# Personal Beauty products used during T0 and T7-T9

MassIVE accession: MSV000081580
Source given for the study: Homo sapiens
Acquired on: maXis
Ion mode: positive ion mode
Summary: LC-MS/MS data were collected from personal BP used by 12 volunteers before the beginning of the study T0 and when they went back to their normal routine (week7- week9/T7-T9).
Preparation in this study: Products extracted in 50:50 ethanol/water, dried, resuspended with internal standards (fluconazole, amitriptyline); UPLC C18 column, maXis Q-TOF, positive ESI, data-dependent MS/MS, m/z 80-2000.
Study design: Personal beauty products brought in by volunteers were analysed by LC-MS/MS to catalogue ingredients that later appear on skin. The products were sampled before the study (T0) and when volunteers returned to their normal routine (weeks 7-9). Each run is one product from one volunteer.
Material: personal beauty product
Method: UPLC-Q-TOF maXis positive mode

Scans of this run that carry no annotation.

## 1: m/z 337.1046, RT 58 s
190.9811 (164) / 192.9422 (253) / 226.8663 (142) / 246.1913 (196) / 253.1457 (280) / 265.1848 (351) / 293.2593 (231) / 300.1076 (209) / 300.9588 (27) / 314.8239 (236) / 319.0745 (129) / 337.1061 (1000)

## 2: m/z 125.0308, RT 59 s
88.9322 (1000) / 102.0331 (603)

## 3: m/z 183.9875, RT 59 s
87.9470 (112) / 89.9428 (143) / 97.9687 (219) / 115.9609 (143) / 117.9604 (143) / 117.9798 (128) / 126.0354 (128) / 141.9570 (783) / 141.9955 (128) / 142.0216 (163) / 143.9614 (135) / 148.9825 (140) / 155.0734 (181) / 159.9695 (1000) / 160.0063 (214) / 160.1748 (112) / 162.1686 (99) / 179.9879 (186)

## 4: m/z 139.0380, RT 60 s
98.9541 (484) / 102.9710 (375) / 116.9626 (414) / 117.9776 (531) / 121.0252 (852) / 121.1010 (539) / 139.0370 (1000)

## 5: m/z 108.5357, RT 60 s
86.2715 (167) / 90.9438 (371) / 96.5796 (151) / 97.5138 (462) / 98.5144 (1000) / 99.0075 (379)

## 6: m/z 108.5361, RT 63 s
87.0027 (241) / 89.5030 (171) / 97.5160 (241) / 98.5115 (1000) / 98.5728 (35) / 99.7487 (89) / 99.8361 (123)

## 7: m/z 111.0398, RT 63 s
87.0005 (559) / 88.0183 (570) / 91.0273 (882) / 95.0036 (828) / 98.9482 (753) / 99.0177 (1000) / 104.8984 (398)

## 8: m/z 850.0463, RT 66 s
157.0775 (271) / 161.0313 (237) / 266.9258 (232) / 397.7499 (227) / 470.9914 (222) / 521.9044 (309) / 544.9474 (150) / 581.9863 (164) / 594.9684 (256) / 627.7264 (251) / 634.8792 (130) / 675.9805 (256) / 676.9927 (237) / 695.9965 (251) / 789.8200 (208) / 808.0100 (1000) / 809.0048 (285) / 850.0538 (179)

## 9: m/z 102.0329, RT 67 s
79.0188 (961) / 88.0237 (1000) / 91.0254 (896) / 97.0289 (857) / 100.0348 (766)

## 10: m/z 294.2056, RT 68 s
107.0864 (263) / 117.0898 (220) / 167.9921 (216) / 173.0437 (228) / 186.9231 (103) / 230.0123 (82) / 235.0261 (250) / 238.1113 (207) / 241.0993 (194) / 249.1542 (108) / 254.1368 (172) / 274.9001 (254) / 278.0834 (233) / 279.1120 (73) / 294.2041 (1000)

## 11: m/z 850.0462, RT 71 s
297.9282 (391) / 314.8804 (322) / 339.9334 (417) / 355.1422 (217) / 433.0413 (174) / 520.9924 (304) / 544.9434 (348) / 556.1709 (383) / 563.9807 (339) / 675.9777 (322) / 691.9961 (287) / 732.9086 (200) / 780.2960 (705) / 807.7778 (287) / 808.0145 (826) / 808.9987 (244) / 846.5399 (200) / 850.0452 (1000)

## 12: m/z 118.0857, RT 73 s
115.9203 (31) / 118.0858 (1000)

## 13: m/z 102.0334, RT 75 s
79.0182 (304) / 83.0486 (227) / 88.0224 (1000) / 97.0290 (312) / 100.0320 (279)

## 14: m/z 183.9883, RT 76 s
84.9618 (111) / 97.9682 (189) / 113.9644 (253) / 116.9736 (111) / 125.9898 (151) / 133.0216 (177) / 134.8298 (147) / 141.8771 (151) / 141.9576 (707) / 141.9860 (199) / 142.9565 (213) / 153.9638 (196) / 154.0625 (118) / 155.0734 (147) / 158.1133 (118) / 159.9676 (1000) / 161.9080 (113) / 177.9791 (149)

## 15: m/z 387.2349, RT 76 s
132.9826 (445) / 157.0827 (1000) / 213.0460 (252) / 238.9863 (513) / 251.1412 (454) / 253.1414 (319) / 254.1367 (420) / 307.9412 (101) / 327.8122 (302) / 332.2181 (563) / 340.0653 (428) / 344.1135 (227) / 385.1875 (378) / 387.2386 (311)

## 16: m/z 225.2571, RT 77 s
85.9339 (455) / 114.9569 (415) / 141.9615 (1000) / 147.0572 (471) / 153.1238 (431) / 158.0558 (382) / 159.9718 (455) / 161.1323 (309) / 180.9913 (488) / 182.9597 (431) / 182.9786 (350) / 183.1426 (423) / 207.0332 (211) / 207.9840 (114)

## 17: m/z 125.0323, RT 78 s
84.9585 (689) / 89.9399 (1000) / 89.9625 (730)

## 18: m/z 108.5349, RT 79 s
87.0039 (1000) / 97.5098 (555) / 98.5136 (602)

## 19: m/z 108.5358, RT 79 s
87.0098 (855) / 90.9457 (513) / 96.0119 (631) / 102.8883 (197) / 105.0124 (1000)

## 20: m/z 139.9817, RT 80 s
78.9675 (228) / 82.0267 (472) / 95.0850 (378) / 98.0091 (307) / 102.9704 (283) / 116.9649 (236) / 121.0274 (819) / 121.9688 (323) / 122.9721 (425) / 124.0347 (276) / 139.9812 (1000)

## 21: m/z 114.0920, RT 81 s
114.0898 (781) / 114.1038 (1000)

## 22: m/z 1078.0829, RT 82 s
154.0946 (125) / 156.8062 (178) / 157.0832 (1000) / 158.0848 (198) / 159.0622 (114) / 663.1278 (122) / 665.6592 (128) / 730.5800 (131) / 792.9357 (120) / 857.7340 (67) / 921.2958 (125) / 922.0381 (76) / 925.9297 (120) / 944.0015 (93) / 947.1926 (114) / 950.0397 (111) / 1029.9503 (87) / 1038.9337 (79)

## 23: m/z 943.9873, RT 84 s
490.8795 (102) / 582.7975 (126) / 588.1561 (29) / 645.8413 (51) / 723.9106 (153) / 839.9700 (78) / 881.7002 (90) / 901.1445 (126) / 943.9904 (1000)

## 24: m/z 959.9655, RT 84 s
452.9440 (283) / 471.9154 (248) / 478.7722 (53) / 606.2131 (265) / 610.6607 (301) / 610.9113 (239) / 678.8698 (372) / 720.9024 (274) / 775.4497 (274) / 794.6494 (301) / 838.7662 (257) / 945.7734 (230) / 957.9789 (239) / 958.0343 (221) / 959.9663 (1000)

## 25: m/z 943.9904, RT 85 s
322.8495 (128) / 444.7311 (112) / 453.0370 (198) / 511.0167 (51) / 583.5703 (153) / 606.8005 (89) / 648.8203 (137) / 664.1927 (57) / 678.8229 (64) / 760.6569 (96) / 788.8485 (96) / 793.9657 (77) / 833.5234 (96) / 889.4617 (51) / 917.2269 (45) / 930.3506 (61) / 935.5179 (70) / 943.9935 (1000)

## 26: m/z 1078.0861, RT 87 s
154.0970 (135) / 157.0832 (1000) / 157.1249 (154) / 159.0646 (77) / 159.0922 (107) / 168.0951 (133) / 337.0949 (81) / 431.9454 (88) / 548.2336 (116) / 565.9886 (96) / 587.6257 (51) / 627.3781 (58) / 736.7559 (47) / 856.6452 (126) / 931.4788 (83) / 943.9584 (81) / 944.0012 (83) / 1023.2045 (103)

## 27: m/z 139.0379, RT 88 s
102.9690 (472) / 108.8918 (255) / 120.9829 (642) / 121.0260 (594) / 121.9667 (509) / 122.0281 (377) / 139.0368 (1000)

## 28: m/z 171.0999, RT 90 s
97.1019 (342) / 101.0582 (605) / 109.9607 (474) / 111.0432 (1000) / 112.0469 (570) / 112.9514 (500) / 125.9706 (509) / 129.0596 (588) / 129.9827 (307) / 130.0575 (438) / 131.1047 (465) / 132.0031 (386) / 151.0301 (570)

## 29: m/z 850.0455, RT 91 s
165.9395 (331) / 312.6792 (236) / 340.1531 (369) / 445.7924 (376) / 471.9497 (248) / 513.0905 (217) / 517.1964 (350) / 563.9614 (248) / 577.0762 (248) / 596.9098 (293) / 635.9968 (217) / 656.5858 (369) / 675.9874 (306) / 693.9946 (293) / 791.8831 (338) / 807.9883 (1000) / 808.9980 (280) / 826.3073 (166)

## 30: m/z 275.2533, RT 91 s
83.0884 (489) / 95.0830 (382) / 100.0746 (46) / 123.1176 (542) / 193.1243 (275) / 195.1019 (374) / 207.0275 (252) / 209.0317 (305) / 212.9937 (282) / 228.9701 (313) / 233.1341 (244) / 249.0661 (412) / 253.0981 (450) / 257.0446 (99) / 257.2494 (1000) / 258.2540 (489)

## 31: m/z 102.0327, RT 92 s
79.0167 (252) / 82.0029 (91) / 88.0230 (1000) / 97.0272 (440) / 99.9970 (134) / 100.0289 (215)

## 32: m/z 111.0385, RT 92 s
79.0224 (1000) / 87.0043 (920) / 96.0080 (571) / 97.0079 (683) / 97.0275 (889) / 98.8810 (587) / 99.0134 (968) / 101.9788 (349)

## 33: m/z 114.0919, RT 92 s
113.0233 (573) / 113.0571 (410) / 113.9658 (470) / 114.0971 (1000)

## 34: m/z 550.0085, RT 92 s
115.9587 (316) / 209.9525 (254) / 237.0081 (412) / 298.3502 (430) / 318.2368 (307) / 321.9251 (333) / 339.9369 (404) / 369.9262 (290) / 371.1010 (254) / 401.2228 (377) / 425.3108 (324) / 486.9365 (290) / 522.8860 (368) / 526.9849 (342) / 527.0112 (1000) / 531.2655 (482) / 538.4930 (474) / 548.1080 (482)

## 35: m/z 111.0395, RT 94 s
78.9976 (535) / 99.0113 (1000) / 99.0590 (207) / 100.0289 (646)

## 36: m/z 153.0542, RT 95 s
109.0621 (370) / 129.0281 (417) / 131.5696 (536) / 140.5447 (512) / 153.0533 (1000)

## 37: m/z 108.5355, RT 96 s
87.0005 (942) / 97.0243 (1000) / 98.0111 (203) / 100.0866 (478)

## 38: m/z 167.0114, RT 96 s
84.9590 (544) / 116.9671 (416) / 124.0547 (320) / 125.9869 (616) / 127.9824 (288) / 143.9995 (296) / 149.9668 (1000)

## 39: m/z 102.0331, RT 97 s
79.0154 (275) / 80.0186 (249) / 83.0468 (310) / 84.9619 (297) / 85.0131 (57) / 88.0223 (1000) / 91.0254 (266) / 97.0276 (310)

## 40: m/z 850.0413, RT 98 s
226.9681 (398) / 252.8737 (327) / 299.9250 (327) / 319.9343 (407) / 330.9656 (442) / 380.3491 (425) / 442.7797 (425) / 451.9586 (345) / 452.7916 (336) / 532.4117 (345) / 566.9255 (389) / 571.2507 (310) / 675.9928 (885) / 690.0569 (416) / 808.0101 (1000) / 812.6324 (283) / 827.4108 (434) / 850.0462 (434)

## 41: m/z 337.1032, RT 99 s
109.9546 (228) / 127.9127 (304) / 134.1037 (114) / 172.1192 (297) / 193.9902 (266) / 257.2807 (190) / 318.8686 (310) / 319.2698 (196) / 335.2944 (234) / 337.1065 (1000)

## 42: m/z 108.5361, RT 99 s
77.9989 (793) / 95.9905 (841) / 98.0170 (1000) / 99.9812 (460)

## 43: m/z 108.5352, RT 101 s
87.0016 (277) / 89.5069 (286) / 96.0120 (312) / 97.5108 (290) / 98.0170 (277) / 98.5115 (1000) / 100.5107 (216)

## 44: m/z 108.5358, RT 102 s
87.0045 (384) / 89.5125 (327) / 97.5146 (373) / 98.0131 (233) / 98.5120 (1000) / 98.5610 (145) / 103.8444 (47)

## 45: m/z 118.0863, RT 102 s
96.0061 (336) / 118.0846 (1000)

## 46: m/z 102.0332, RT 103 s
79.0157 (672) / 85.0268 (460) / 87.9544 (310) / 88.0208 (1000) / 88.0589 (531) / 97.0267 (637) / 100.0329 (469)

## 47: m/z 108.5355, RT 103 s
87.0024 (574) / 97.5138 (298) / 98.0210 (314) / 98.5106 (1000)

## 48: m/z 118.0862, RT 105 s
116.9649 (172) / 118.0854 (1000) / 118.1050 (212)

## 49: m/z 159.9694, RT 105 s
95.0849 (377) / 97.9665 (456) / 105.9680 (430) / 113.9669 (614) / 115.9609 (438) / 130.9591 (456) / 131.9780 (333) / 133.0628 (509) / 136.9502 (438) / 138.0248 (430) / 139.0491 (500) / 141.9564 (1000) / 159.9665 (597)

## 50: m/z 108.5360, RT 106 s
87.0035 (1000) / 90.9457 (262) / 91.1050 (410) / 100.0924 (606)

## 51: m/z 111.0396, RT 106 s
79.0152 (875) / 87.0116 (445) / 96.0118 (1000) / 97.0255 (889) / 99.0115 (944) / 108.0160 (930)

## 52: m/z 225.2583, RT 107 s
97.9677 (409) / 134.0943 (365) / 141.0116 (330) / 141.9622 (1000) / 159.9713 (591) / 161.9711 (270) / 182.9945 (383) / 189.1255 (513) / 201.1346 (522) / 202.9940 (148) / 204.0973 (487)

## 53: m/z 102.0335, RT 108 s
79.0173 (1000) / 88.0242 (419) / 89.8814 (351) / 97.0275 (550)

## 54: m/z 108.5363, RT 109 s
86.0039 (332) / 87.0098 (248) / 89.5068 (227) / 97.5137 (181) / 98.5126 (1000) / 101.9607 (139)

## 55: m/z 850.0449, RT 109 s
212.9183 (512) / 236.9682 (360) / 247.9347 (768) / 319.9341 (745) / 431.9452 (407) / 564.9720 (477) / 587.5051 (314) / 592.2367 (337) / 620.7332 (651) / 675.6100 (372) / 736.1946 (512) / 744.8557 (593) / 753.5728 (675) / 807.9964 (1000) / 809.0077 (453) / 810.0046 (430) / 812.1050 (419) / 816.0869 (582)

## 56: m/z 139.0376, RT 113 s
98.9837 (714) / 116.9658 (952) / 120.0160 (643) / 120.8451 (833) / 121.0265 (1000) / 122.0434 (155) / 139.0404 (583)

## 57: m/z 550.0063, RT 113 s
115.9587 (153) / 125.0308 (216) / 131.9780 (203) / 209.9524 (284) / 249.0032 (203) / 259.9243 (225) / 301.1379 (171) / 305.0141 (252) / 321.9427 (230) / 322.9351 (162) / 324.0149 (239) / 480.2344 (284) / 498.9591 (279) / 525.9996 (266) / 526.9863 (1000) / 530.9719 (216) / 532.9069 (243) / 536.9991 (153)

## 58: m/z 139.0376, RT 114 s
84.9599 (824) / 98.9541 (485) / 102.9687 (676) / 106.0130 (1000) / 110.9343 (706) / 119.0098 (294) / 120.0101 (985) / 121.0276 (618) / 121.0615 (500) / 122.1006 (485) / 123.0448 (250) / 125.9639 (941) / 139.0379 (809)

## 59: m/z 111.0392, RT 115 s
87.0024 (436) / 96.0041 (368) / 97.0275 (481) / 97.0510 (98) / 99.0167 (1000)

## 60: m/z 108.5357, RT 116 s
86.0039 (854) / 87.0024 (720) / 90.9478 (520) / 96.0099 (1000) / 98.0150 (440)
